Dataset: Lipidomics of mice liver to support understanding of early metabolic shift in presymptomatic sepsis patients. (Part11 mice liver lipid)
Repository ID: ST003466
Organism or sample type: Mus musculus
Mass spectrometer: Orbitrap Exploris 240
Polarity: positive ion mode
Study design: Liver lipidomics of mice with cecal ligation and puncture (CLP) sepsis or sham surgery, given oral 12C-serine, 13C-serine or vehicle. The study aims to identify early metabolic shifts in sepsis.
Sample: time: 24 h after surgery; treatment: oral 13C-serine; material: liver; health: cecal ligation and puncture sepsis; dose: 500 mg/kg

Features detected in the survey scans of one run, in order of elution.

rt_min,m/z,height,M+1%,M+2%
9.30,239.149,1.4e5,-,-
9.30,523.451,1.3e5,-,-
9.31,220.935,1.2e5,-,-
9.32,283.175,1.3e5,-,-
9.33,794.562,1.7e5,-,-
9.33,925.272,1.6e5,-,-
9.33,514.395,1.6e5,-,-
9.33,565.354,1.2e5,-,-
9.34,371.241,4.1e5,-,-
9.35,832.581,4.4e5,43,-
9.35,438.379,2.4e5,-,-
9.35,440.358,1.9e5,-,-
9.36,704.517,2.4e5,-,-
9.36,465.250,2.4e5,-,-
9.36,614.484,1.5e5,-,-
9.38,688.498,5.6e5,-,-
9.38,701.528,2.2e5,-,-
9.38,371.101,1.6e5,-,-
9.39,703.468,9.0e5,-,-
9.39,710.573,6.7e5,-,-
9.39,818.640,5.8e5,72,-
9.39,919.556,5.4e5,-,-
9.39,816.063,5.2e5,68,-
9.39,700.527,2.8e5,-,-
9.39,742.537,2.5e5,-,-
9.40,793.556,4.0e5,-,-
9.40,834.512,3.9e5,-,-
9.40,879.031,3.1e5,-,-
9.40,726.537,3.0e5,-,-
9.41,867.542,7.3e5,-,-
9.41,801.548,6.7e5,-,-
9.41,1202.329,3.5e5,-,-
9.42,687.497,1.0e6,-,-
9.42,773.078,5.7e5,-,-
9.42,994.526,4.5e5,-,-
9.42,1228.334,4.4e5,-,-
9.42,1201.331,3.6e5,159,-
9.42,1219.827,3.5e5,-,-
9.42,822.545,2.8e5,-,-
9.43,880.534,8.2e5,-,-
